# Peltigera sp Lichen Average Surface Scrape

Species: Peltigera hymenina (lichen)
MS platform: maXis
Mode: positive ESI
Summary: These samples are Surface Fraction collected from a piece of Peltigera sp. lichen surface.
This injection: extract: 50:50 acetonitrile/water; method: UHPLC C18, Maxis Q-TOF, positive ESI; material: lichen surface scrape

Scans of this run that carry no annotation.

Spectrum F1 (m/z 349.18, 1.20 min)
349.18 100
347.21 17
136.06 13
173.55 9
106.07 8
317.16 8
247.14 8
341.16 8
306.65 8
246.44 7
290.02 7
249.97 7
119.05 7
329.23 7
117.41 7
320.35 7
189.05 7
190.97 7
202.02 7
260.22 7
279.64 7
346.70 7
259.52 7
218.96 6
319.34 6
115.18 6
330.97 6
131.86 6

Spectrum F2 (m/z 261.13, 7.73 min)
261.13 100
98.51 11
195.50 8
192.21 8
67.25 7
177.97 7
169.03 7
259.50 7
236.91 7
63.89 6
235.88 6
88.89 6
152.09 6
176.38 6
152.93 6
54.52 6
162.30 6
92.61 6
122.55 5
260.97 5
259.11 5

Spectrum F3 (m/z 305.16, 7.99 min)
305.16 100
281.92 11
181.92 8
216.91 7
113.06 7
300.51 7
265.90 7
83.32 7
215.05 7
255.54 6
217.86 6
185.92 6
255.01 6
140.10 6
295.57 6
62.76 5
256.19 5
305.25 5
263.90 5
266.88 5
86.29 5
236.84 5
239.10 5
155.97 5
218.57 5
246.87 5
299.34 5
211.93 5

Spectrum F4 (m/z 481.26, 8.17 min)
481.26 100
250.31 11
448.99 9
116.26 9
368.36 9
281.14 7
412.52 7
441.04 7
460.24 7
126.77 7
204.92 7
369.93 7
301.89 6
439.84 6
426.37 6
365.84 6
325.00 6
365.01 6
481.21 4

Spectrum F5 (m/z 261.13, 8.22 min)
261.13 100
259.16 10
156.99 8
213.92 7
236.97 7
105.85 7
157.97 6
169.03 6
177.60 6
255.64 6
120.01 6
166.53 6
253.33 6
167.08 6
131.00 5
169.12 5
227.41 5
167.75 5
198.42 5
213.04 5
126.14 5
221.91 5
131.38 5
137.10 5
59.74 5
119.45 5
208.51 5
245.05 5

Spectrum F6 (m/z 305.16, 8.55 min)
305.16 100
301.89 11
179.18 9
54.55 8
151.01 8
199.92 8
157.10 7
56.08 7
96.08 7
261.15 7
273.49 7
274.95 7
303.19 7
190.27 7
124.05 7
150.20 7
259.67 6
172.97 6
178.67 6
209.05 6
204.43 6
227.89 6
190.88 6
202.19 6
129.48 6
245.89 6
281.91 6
292.91 6

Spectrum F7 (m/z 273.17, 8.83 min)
273.17 100
128.95 14
158.96 14
248.00 12
271.15 9
220.98 9
136.01 8
256.94 8
194.94 8
255.97 8
93.93 8
189.89 8
58.59 7
75.55 7
117.99 7
210.40 7
162.00 6
211.98 6
257.24 6
87.80 6
117.96 6
239.11 6
180.96 6
138.08 6
233.99 6
229.86 6
248.91 6
237.12 6

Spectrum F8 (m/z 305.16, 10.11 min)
305.16 100
281.92 11
245.90 9
301.83 6
203.87 5
250.61 5
268.87 5
209.05 5
286.22 5
263.90 5
246.89 5
263.85 5
273.89 5
303.16 5
155.01 4
165.39 4
183.05 4
279.91 4
105.76 4
113.21 4
245.00 4
272.90 4
303.25 4
298.88 4
97.75 4
229.22 4
244.18 4
128.25 4

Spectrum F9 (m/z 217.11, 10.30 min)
217.10 100
217.17 7
198.09 7
194.94 6
105.07 6
176.97 6
75.17 5
141.63 5
197.91 5
204.07 5
158.33 5
83.71 4
103.04 4
126.48 4
143.01 4
165.46 4
202.88 4
83.85 4
181.02 4

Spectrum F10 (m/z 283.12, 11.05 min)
283.11 100
211.06 34
212.06 10
250.41 7
100.81 7
143.76 6
185.91 6
269.50 6
117.88 6
193.69 6
272.85 6
131.07 6
177.11 6
197.47 6
243.89 6
251.69 6
49.54 6
138.03 6
162.78 6
174.50 6
181.05 6
151.50 5
66.35 5
221.14 5
169.07 5
185.13 5
109.10 5
182.52 5

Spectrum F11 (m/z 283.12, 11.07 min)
283.11 100
211.05 24
139.00 7
188.03 6
283.19 5
133.09 5
246.65 5
212.06 5
207.88 5
187.05 4
220.51 4
231.21 4
69.79 4
99.74 4
235.94 4
105.35 4
137.64 4
176.23 4
222.11 4
246.43 4
107.09 4
102.46 4
180.18 4
243.89 4
273.25 4
280.03 4
121.11 4
142.36 4

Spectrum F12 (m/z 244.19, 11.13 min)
226.18 100
227.18 33
208.17 21
180.17 19
181.16 14
198.19 13
163.14 11
82.92 8
95.09 8
67.27 7
61.89 7
148.89 7
190.16 7
68.47 7
208.63 7
97.11 7
148.58 7
117.62 7
51.16 7
85.15 7
144.83 6
224.62 6
50.36 6
52.28 6
110.37 6
173.14 6
176.98 6
225.14 6
